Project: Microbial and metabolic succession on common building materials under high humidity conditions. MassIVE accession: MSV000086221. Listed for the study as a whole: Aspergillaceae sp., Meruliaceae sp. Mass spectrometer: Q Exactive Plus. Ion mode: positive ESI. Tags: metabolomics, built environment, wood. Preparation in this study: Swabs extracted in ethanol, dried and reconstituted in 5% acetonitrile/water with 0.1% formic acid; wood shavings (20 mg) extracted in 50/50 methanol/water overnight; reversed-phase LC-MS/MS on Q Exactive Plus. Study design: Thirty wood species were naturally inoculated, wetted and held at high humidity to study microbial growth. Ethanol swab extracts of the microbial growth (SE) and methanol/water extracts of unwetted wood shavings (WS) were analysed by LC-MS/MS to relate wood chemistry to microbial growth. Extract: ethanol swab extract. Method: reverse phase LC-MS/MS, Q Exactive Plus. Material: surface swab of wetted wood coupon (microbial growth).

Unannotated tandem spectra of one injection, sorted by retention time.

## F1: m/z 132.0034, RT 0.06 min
72.9370 / 1000
73.0648 / 39
75.0260 / 54
78.9988 / 104
79.9965 / 51
83.9967 / 21
86.9527 / 21
87.0441 / 25
88.0041 / 147
89.0018 / 70
90.9476 / 83
113.9635 / 732
114.9666 / 34
115.9639 / 235
117.9594 / 131
127.9790 / 39

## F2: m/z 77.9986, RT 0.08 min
56.9650 / 297
61.0108 / 320
62.0185 / 37
63.9978 / 1000
66.0350 / 23
69.5860 / 27

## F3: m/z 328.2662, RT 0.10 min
75.0259 / 218
93.0366 / 23
98.9841 / 478
117.0733 / 24
172.8616 / 29
190.8722 / 271
208.8830 / 330
218.8672 / 596
226.8943 / 28
236.8773 / 342
245.8651 / 81
246.8619 / 1000
250.8919 / 21
263.8771 / 27
264.8721 / 379

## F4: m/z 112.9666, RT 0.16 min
60.0445 / 24
67.0540 / 24
72.9370 / 1000
79.0540 / 68
96.0806 / 31

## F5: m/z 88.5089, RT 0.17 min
56.9650 / 1000
61.0284 / 474
70.0652 / 893
72.0443 / 287
72.9370 / 270

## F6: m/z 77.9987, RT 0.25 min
55.4278 / 36
56.9650 / 164
61.0107 / 295
62.0184 / 33
63.9978 / 1000

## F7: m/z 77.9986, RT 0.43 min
51.7417 / 41
53.5204 / 42
56.9650 / 100
61.0106 / 281
63.9978 / 1000
74.4324 / 47

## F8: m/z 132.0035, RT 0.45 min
72.9371 / 1000
73.9375 / 25
78.9989 / 43
88.0042 / 63
89.0019 / 33
90.9476 / 81
113.9636 / 729
114.9663 / 28
115.9640 / 131
117.9593 / 64
127.9792 / 40

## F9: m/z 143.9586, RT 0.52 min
55.0546 / 41
61.0074 / 26
62.9291 / 49
67.9348 / 40
70.0126 / 26
83.0855 / 27
84.9373 / 35
84.9596 / 1000
85.9454 / 88
97.1009 / 41
103.9554 / 384
104.0084 / 96
108.9615 / 57
113.9635 / 29
114.9650 / 28
121.9660 / 119
122.0190 / 82
126.9719 / 64

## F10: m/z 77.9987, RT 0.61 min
53.8756 / 77
53.9762 / 65
54.9433 / 65
56.1286 / 74
56.9649 / 340
61.0075 / 66
61.0107 / 416
63.9978 / 1000

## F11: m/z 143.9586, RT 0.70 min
55.0544 / 52
61.0074 / 31
62.9290 / 49
70.0124 / 45
84.9373 / 40
84.9595 / 1000
85.9454 / 56
97.1010 / 48
102.0132 / 51
103.9554 / 352
104.0085 / 113
108.9613 / 42
115.1227 / 38
121.9659 / 130
122.0190 / 105
126.9722 / 59

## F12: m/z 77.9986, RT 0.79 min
56.9648 / 103
59.3191 / 51
61.0106 / 333
63.9979 / 1000
74.3232 / 55

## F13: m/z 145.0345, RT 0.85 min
66.0189 / 32
68.9822 / 130
82.0137 / 289
84.9596 / 228
85.9453 / 29
86.9926 / 96
100.0242 / 60
100.0759 / 20
103.9555 / 116
104.0085 / 55
108.9613 / 33
110.0086 / 1000
121.9660 / 42
122.0191 / 60
126.9720 / 28
128.0191 / 246
142.0350 / 27

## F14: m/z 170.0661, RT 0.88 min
66.0189 / 28
68.9821 / 65
82.0137 / 168
83.0142 / 45
84.0113 / 43
86.9926 / 30
100.0241 / 29
110.0086 / 1000
111.0094 / 322
112.0061 / 323
128.0191 / 241
128.9505 / 39
129.0206 / 80
130.0164 / 72

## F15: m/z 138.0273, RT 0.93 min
55.9456 / 159
56.9424 / 65
56.9650 / 1000
70.9803 / 47
72.9370 / 80
74.9526 / 42
81.0697 / 34
82.0137 / 82
84.9595 / 636
90.9477 / 45
93.0698 / 56
96.9717 / 126
97.0009 / 119
97.9911 / 51
112.9664 / 118
113.9634 / 37
115.0113 / 50
118.9427 / 37

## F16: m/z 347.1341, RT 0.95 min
75.0260 / 1000
76.0254 / 55
93.0367 / 44
117.0729 / 146
182.9625 / 135
200.9728 / 555
201.9741 / 129
202.9706 / 58
216.9990 / 51
218.9833 / 215
231.9270 / 116
235.0085 / 278
240.9523 / 46
286.2193 / 454
287.2216 / 158
304.2302 / 151
305.2318 / 33
336.8316 / 37

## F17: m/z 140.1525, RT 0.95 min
55.9455 / 69
82.0137 / 1000
96.9718 / 112
99.9350 / 106
100.0242 / 116
112.9666 / 33

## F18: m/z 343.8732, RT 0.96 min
105.0337 / 77
163.0752 / 82
200.9733 / 130
216.9507 / 90
225.0247 / 76
245.9100 / 100
256.9305 / 281
257.9774 / 89
273.9036 / 1000
274.0094 / 676
274.9042 / 300
275.0092 / 307
275.0652 / 123
292.0219 / 140
293.0222 / 75
302.0045 / 398
303.0057 / 112
320.0143 / 131

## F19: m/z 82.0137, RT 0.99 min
53.0188 / 121
58.9980 / 126
62.0239 / 413
67.0217 / 47
69.0316 / 19
71.0290 / 439
78.0367 / 31
80.0341 / 10
82.0136 / 1000

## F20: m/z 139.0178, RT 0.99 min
55.9456 / 78
82.0137 / 1000
83.0142 / 115
96.9718 / 104
99.9350 / 112
100.0242 / 115
112.9668 / 34

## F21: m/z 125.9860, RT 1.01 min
56.9648 / 49
70.9797 / 347
71.9400 / 65
82.0135 / 45
84.0112 / 437
84.9596 / 1000
88.9902 / 151
102.0216 / 51

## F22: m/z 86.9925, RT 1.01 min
56.9650 / 1000
61.0075 / 98
68.9821 / 922
69.9828 / 89
70.0125 / 135
70.9803 / 24
71.9402 / 560
79.0177 / 45
82.0138 / 22
86.9926 / 152

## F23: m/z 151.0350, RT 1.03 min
66.0190 / 70
68.9822 / 308
69.9829 / 33
82.0137 / 530
83.0143 / 55
86.9926 / 83
100.0243 / 46
110.0086 / 1000
111.0095 / 98
114.9876 / 89
128.0191 / 173

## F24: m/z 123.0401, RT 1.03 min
56.9650 / 22
61.0074 / 40
68.9821 / 1000
69.9828 / 126
70.0126 / 41
82.0136 / 813
83.0142 / 77
86.9926 / 462
87.9934 / 67
100.0242 / 92
101.0083 / 31
105.0033 / 38

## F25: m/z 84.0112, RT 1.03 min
53.0188 / 14
54.0175 / 119
58.9978 / 14
59.9987 / 68
60.9955 / 164
62.0238 / 59
63.0227 / 460
68.0202 / 23
71.0290 / 64
71.9402 / 13
72.0278 / 433
79.0355 / 54
82.0136 / 212
84.0112 / 1000

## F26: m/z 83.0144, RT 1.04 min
53.0188 / 265
58.9980 / 273
59.9987 / 26
60.9954 / 59
62.0239 / 1000
63.0227 / 195
67.0216 / 122
69.0314 / 34
71.0290 / 1000
72.0277 / 231
78.0367 / 91
80.0341 / 25
83.0142 / 279

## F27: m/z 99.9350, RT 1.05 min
56.9650 / 392
61.0074 / 138
70.0125 / 142
79.0176 / 62
82.0136 / 1000
83.0142 / 60

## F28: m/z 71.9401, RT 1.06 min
50.5161 / 332
51.0164 / 39
51.5148 / 41
53.0188 / 203
58.9979 / 1000
59.5212 / 236
59.9988 / 307
60.5199 / 37
60.9954 / 372
62.0239 / 698
62.5242 / 207
63.0227 / 216
67.0213 / 47
68.0200 / 30
69.0312 / 36
71.9401 / 306

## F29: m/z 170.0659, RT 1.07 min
66.0189 / 30
68.9821 / 64
82.0136 / 175
83.0141 / 44
84.0112 / 44
86.9926 / 30
100.0241 / 27
110.0085 / 1000
111.0095 / 331
112.0059 / 313
128.0190 / 220
129.0204 / 74
130.0164 / 66
142.0347 / 22

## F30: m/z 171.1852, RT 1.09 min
68.0164 / 30
70.9796 / 48
71.9401 / 31
84.0111 / 157
84.9595 / 101
88.9523 / 26
88.9900 / 23
102.0217 / 29
110.0085 / 32
111.0093 / 86
112.0059 / 1000
112.9665 / 134
113.0090 / 40
129.0201 / 22
130.0164 / 255
131.0190 / 59
144.0320 / 21
171.1851 / 325

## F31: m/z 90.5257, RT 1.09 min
53.0188 / 170
56.9650 / 390
58.9979 / 56
61.0074 / 35
62.0239 / 514
67.0217 / 49
69.0316 / 21
70.0124 / 40
71.0290 / 562
71.9401 / 114
78.0368 / 50
82.0136 / 1000

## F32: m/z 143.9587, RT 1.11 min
66.0189 / 30
68.9821 / 134
82.0136 / 290
83.0142 / 23
86.9926 / 101
100.0242 / 41
110.0085 / 1000
111.0094 / 90
128.0191 / 198
142.0348 / 20

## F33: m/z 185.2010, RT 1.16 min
84.9595 / 500
86.0963 / 13
98.9611 / 40
99.9689 / 130
100.1119 / 20
112.1119 / 19
114.9560 / 46
115.1228 / 15
115.9640 / 32
117.9794 / 70
125.9860 / 121
127.0237 / 15
129.1384 / 12
139.9876 / 18
143.9586 / 42
145.0343 / 129
168.1742 / 16
185.2008 / 1000

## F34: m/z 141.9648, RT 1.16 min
55.9455 / 24
82.0136 / 1000
83.0142 / 242
84.0112 / 184
96.9717 / 84
99.9350 / 102
100.0241 / 169
101.0249 / 42
102.0217 / 31
112.9666 / 55
117.9454 / 23

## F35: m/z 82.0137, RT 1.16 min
53.0188 / 136
58.9980 / 128
62.0239 / 491
67.0217 / 52
71.0290 / 485
78.0366 / 44
80.0342 / 15
82.0137 / 1000

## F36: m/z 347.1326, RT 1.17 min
75.0260 / 934
93.0365 / 75
117.0729 / 87
172.9785 / 65
182.9619 / 330
200.9728 / 1000
201.9739 / 287
202.9710 / 70
214.9169 / 76
218.9835 / 291
220.9819 / 73
231.9269 / 81
235.0086 / 208
240.9535 / 89
241.9542 / 85
286.2180 / 337
287.2233 / 99
304.2294 / 192

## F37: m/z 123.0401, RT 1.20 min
56.9649 / 63
61.0074 / 110
68.9821 / 1000
69.9827 / 123
70.0124 / 127
79.0176 / 56
82.0136 / 818
83.0141 / 103
86.9925 / 512
87.9931 / 61
100.0241 / 120
101.0082 / 30
105.0031 / 36

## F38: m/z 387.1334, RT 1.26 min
157.0346 / 33
205.0692 / 1000
206.0722 / 31
223.0658 / 190
224.0687 / 24
235.0095 / 21
265.0763 / 132
266.0782 / 33
279.0920 / 137
387.1338 / 512

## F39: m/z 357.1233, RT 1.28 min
104.1067 / 60
157.0342 / 44
161.0958 / 109
175.0574 / 164
176.1196 / 21
177.0909 / 40
193.0556 / 45
205.0691 / 713
206.0442 / 34
213.0446 / 44
223.0658 / 201
235.0656 / 168
236.0685 / 20
249.0815 / 155
249.1849 / 86
265.0752 / 71
279.0925 / 78
357.1229 / 1000

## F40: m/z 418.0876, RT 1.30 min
104.1072 / 74
113.9507 / 314
131.9611 / 250
132.9579 / 83
169.9660 / 184
173.9602 / 186
184.0636 / 101
187.9880 / 105
199.9760 / 290
221.0324 / 169
236.0086 / 1000
237.0056 / 282
254.0198 / 577
255.0161 / 150
267.0382 / 108
296.0295 / 64
322.0343 / 65
418.0878 / 248

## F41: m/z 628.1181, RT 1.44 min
80.1158 / 38
104.1068 / 1000
115.8444 / 41
137.0135 / 39
165.0033 / 39
181.9660 / 42
184.0635 / 376
199.9770 / 183
237.0055 / 152
243.0556 / 176
247.0508 / 48
254.0180 / 55
255.0167 / 68
296.0291 / 200
297.0274 / 62
312.0161 / 265
322.0330 / 473
414.0564 / 92

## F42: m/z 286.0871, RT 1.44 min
104.1069 / 1000
184.0637 / 311
185.0662 / 26
194.0708 / 48
195.0607 / 87
204.0524 / 44
205.0558 / 33
223.0661 / 68

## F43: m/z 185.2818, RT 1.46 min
69.0335 / 28
86.0963 / 38
104.1068 / 1000
105.1101 / 698
106.1112 / 28

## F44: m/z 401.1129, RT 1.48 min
104.1069 / 293
184.0636 / 441
185.0674 / 31
186.0605 / 29
205.0683 / 1000
206.0455 / 642
219.0472 / 263
222.0970 / 28
223.0661 / 123
223.0962 / 43
254.9969 / 34
265.0764 / 413
266.0794 / 32
279.0554 / 53
281.0718 / 174
293.0710 / 83
317.0719 / 36
383.1023 / 56

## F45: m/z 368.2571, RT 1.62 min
53.0749 / 41
104.1070 / 1000
114.9473 / 65
184.0639 / 527
185.2011 / 916

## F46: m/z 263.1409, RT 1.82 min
80.0918 / 22
86.0961 / 54
98.9841 / 55
107.0754 / 21
134.0449 / 24
149.0231 / 1000
173.9963 / 28
216.1229 / 36

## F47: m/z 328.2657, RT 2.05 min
75.0260 / 836
81.8809 / 38
93.0362 / 51
98.9841 / 1000
116.0710 / 51
117.0728 / 50
174.9101 / 158
190.9255 / 54
197.9271 / 48
238.9294 / 71
286.2210 / 46
289.1076 / 41

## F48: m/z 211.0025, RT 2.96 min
56.9651 / 766
67.0538 / 32
78.9953 / 33
84.9596 / 419
97.9912 / 211
105.0336 / 353
107.0854 / 47
113.9635 / 54
121.9577 / 182
122.0739 / 38
128.9505 / 80
134.8310 / 42
137.0263 / 43
139.0338 / 59
149.0596 / 1000
154.0861 / 160
180.1017 / 66
193.9313 / 46

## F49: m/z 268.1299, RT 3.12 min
72.9607 / 32
98.9841 / 110
113.9636 / 261
114.0912 / 1000
177.0908 / 227
193.9296 / 26
195.1009 / 325
198.9450 / 35
216.0138 / 22
221.9617 / 30
226.9769 / 81
249.9934 / 40

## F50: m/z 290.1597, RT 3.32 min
64.0280 / 62
98.9839 / 1000
127.0154 / 425
155.0466 / 422
157.0853 / 71
180.1381 / 107
226.1437 / 95
226.9762 / 127
290.1575 / 125

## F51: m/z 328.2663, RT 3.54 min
75.0259 / 855
89.0595 / 120
98.9840 / 1000
117.0730 / 72
127.9730 / 46
286.2200 / 71

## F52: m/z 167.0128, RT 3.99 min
59.0492 / 46
73.0647 / 121
84.9596 / 1000
85.9453 / 23
105.0334 / 40
105.9629 / 114
107.0853 / 42
108.9614 / 59
111.0205 / 62
121.1010 / 40
124.9564 / 72
125.9642 / 34
125.9864 / 32
126.9554 / 24
126.9717 / 81
142.9666 / 81
149.0233 / 140
149.0448 / 66

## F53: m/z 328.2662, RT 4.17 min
75.0261 / 656
89.8686 / 46
98.9841 / 1000
103.0388 / 195
153.1603 / 43
189.9380 / 47
236.8995 / 52
286.2182 / 66

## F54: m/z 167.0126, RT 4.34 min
59.0492 / 49
73.0648 / 118
84.9596 / 1000
105.0333 / 35
105.9627 / 92
107.0852 / 34
108.9613 / 39
111.0204 / 52
121.1010 / 45
124.9560 / 69
125.9643 / 21
125.9862 / 20
126.9549 / 40
126.9719 / 68
142.9665 / 67
149.0237 / 88
149.0447 / 60

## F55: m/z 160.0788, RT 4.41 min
56.9424 / 84
72.9371 / 152
74.0419 / 33
75.0260 / 175
92.0524 / 138
97.9686 / 271
101.0595 / 29
113.9636 / 1000
114.9651 / 27
117.0697 / 42
117.9594 / 24
118.0318 / 251
127.9792 / 43
131.9741 / 22
133.0647 / 157
136.0423 / 40
141.9584 / 132

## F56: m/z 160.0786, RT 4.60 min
56.9424 / 99
72.9370 / 142
74.0419 / 27
75.0260 / 163
90.9474 / 21
92.0524 / 113
97.9686 / 256
101.0593 / 27
113.9635 / 1000
117.0699 / 26
118.0316 / 208
127.9792 / 53
133.0647 / 118
136.0418 / 39
141.9585 / 104

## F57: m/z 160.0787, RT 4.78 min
55.9344 / 23
56.9425 / 82
72.9371 / 153
74.0418 / 27
75.0260 / 132
92.0525 / 113
97.9686 / 245
113.9635 / 1000
114.9649 / 23
117.0701 / 27
118.0317 / 199
127.9793 / 50
131.9741 / 22
133.0648 / 100
136.0424 / 45
141.9584 / 114

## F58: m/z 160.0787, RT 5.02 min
56.9424 / 77
72.9370 / 146
74.0417 / 27
75.0259 / 149
90.9475 / 23
92.0524 / 115
97.9686 / 216
113.9634 / 1000
114.9654 / 27
117.0697 / 26
118.0316 / 204
127.9790 / 63
133.0645 / 105
136.0417 / 33
141.9583 / 128

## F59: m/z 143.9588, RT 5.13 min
55.0544 / 46
67.9347 / 25
71.0489 / 24
81.0696 / 26
83.0854 / 42
84.9373 / 28
84.9596 / 1000
85.9451 / 33
97.1011 / 54
103.9555 / 61
104.0084 / 75
108.9613 / 29
115.1227 / 33
122.0191 / 72
126.9717 / 50

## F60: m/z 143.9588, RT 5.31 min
55.0546 / 63
69.0697 / 40
71.0490 / 34
81.0696 / 21
83.0853 / 45
84.9596 / 1000
85.9452 / 46
97.0646 / 35
97.1010 / 44
103.9557 / 65
104.0086 / 108
108.9610 / 27
115.1228 / 35
122.0189 / 85
126.9717 / 44

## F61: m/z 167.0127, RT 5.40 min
59.0491 / 41
73.0647 / 110
84.9596 / 1000
85.9455 / 33
93.0698 / 32
105.9628 / 130
107.0855 / 39
108.9611 / 44
111.0204 / 49
121.1013 / 34
124.9566 / 56
125.9642 / 30
125.9861 / 54
126.9552 / 38
126.9718 / 83
142.9668 / 78
149.0238 / 85
149.0446 / 72

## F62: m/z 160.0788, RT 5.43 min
56.9424 / 80
72.9370 / 157
74.0418 / 34
75.0260 / 176
92.0524 / 128
96.9608 / 24
97.9687 / 239
101.0594 / 32
113.9635 / 1000
117.0703 / 30
118.0317 / 268
127.9791 / 46
133.0645 / 130
136.0424 / 41
141.9585 / 113

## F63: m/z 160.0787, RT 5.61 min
55.9345 / 28
56.9425 / 77
72.9370 / 161
74.0419 / 40
75.0260 / 166
90.9476 / 26
92.0525 / 137
97.9687 / 244
101.0596 / 26
113.9636 / 1000
117.9592 / 24
118.0317 / 254
127.9792 / 48
128.9506 / 22
133.0646 / 122
136.0423 / 51
141.9586 / 119

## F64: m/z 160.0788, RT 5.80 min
55.9345 / 23
56.9425 / 70
72.0442 / 27
72.9370 / 157
74.0422 / 29
75.0260 / 154
92.0525 / 116
96.9609 / 27
97.9687 / 201
113.9636 / 1000
114.9652 / 26
117.0704 / 24
118.0318 / 222
127.9793 / 51
128.9507 / 22
133.0647 / 92
136.0425 / 25
141.9586 / 103

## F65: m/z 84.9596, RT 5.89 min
56.9650 / 1000
57.0334 / 108
57.0700 / 80
67.0541 / 178
84.9595 / 609

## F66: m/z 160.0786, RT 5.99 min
55.9345 / 32
56.9424 / 74
72.9370 / 136
74.0418 / 39
75.0260 / 204
92.0524 / 129
95.0852 / 23
97.9687 / 229
113.9635 / 1000
114.9646 / 36
117.9591 / 24
118.0317 / 298
127.9791 / 58
128.9505 / 23
133.0647 / 148
136.0425 / 55
141.9584 / 124

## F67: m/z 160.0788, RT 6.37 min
55.9344 / 22
56.9424 / 87
72.9370 / 153
74.0419 / 48
75.0260 / 234
92.0524 / 161
95.0853 / 21
97.9686 / 236
101.0595 / 24
113.9635 / 1000
117.0704 / 23
118.0317 / 293
127.9792 / 55
133.0647 / 131
136.0420 / 55
141.9584 / 99

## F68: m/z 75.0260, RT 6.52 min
56.0497 / 228
56.9650 / 1000
57.0336 / 293
62.9901 / 247
75.0261 / 894

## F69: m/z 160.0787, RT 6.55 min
55.9345 / 31
56.9424 / 83
72.9370 / 126
74.0418 / 56
75.0260 / 236
92.0525 / 188
96.9607 / 31
97.9687 / 223
113.9636 / 1000
117.0706 / 33
117.9595 / 24
118.0317 / 369
127.9792 / 40
128.9507 / 27
133.0645 / 139
136.0421 / 64
141.9583 / 121

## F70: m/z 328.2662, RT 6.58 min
64.9518 / 29
75.0260 / 736
76.8856 / 35
98.9840 / 1000
117.0729 / 89
246.8605 / 47
286.2186 / 81
304.2308 / 42

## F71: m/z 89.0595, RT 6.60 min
56.9651 / 771
61.0286 / 1000
70.0652 / 719
72.0445 / 765
72.0804 / 299
89.0594 / 330

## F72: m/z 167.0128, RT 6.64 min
59.0492 / 50
73.0647 / 112
84.9595 / 1000
85.9452 / 30
105.0334 / 27
105.9626 / 115
107.0855 / 28
108.9613 / 50
109.0645 / 30
111.0204 / 41
124.9560 / 62
125.9639 / 41
125.9860 / 43
126.9556 / 33
126.9718 / 63
142.9667 / 68
149.0234 / 71
149.0446 / 45

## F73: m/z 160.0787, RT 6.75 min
55.9345 / 31
56.9424 / 96
72.9370 / 165
74.0419 / 86
75.0260 / 369
90.9474 / 26
92.0525 / 279
96.9609 / 27
97.9686 / 257
101.0594 / 25
113.9635 / 1000
117.0690 / 46
117.9593 / 27
118.0317 / 496
127.9791 / 61
133.0646 / 166
136.0422 / 86
141.9583 / 119

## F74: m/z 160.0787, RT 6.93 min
55.9344 / 33
56.9424 / 70
72.9370 / 162
74.0419 / 101
75.0260 / 429
92.0525 / 336
93.0363 / 36
97.9686 / 256
113.9635 / 1000
117.0702 / 49
117.9593 / 40
118.0317 / 581
127.9792 / 64
128.9504 / 35
131.9739 / 31
133.0646 / 150
136.0422 / 98
141.9583 / 130
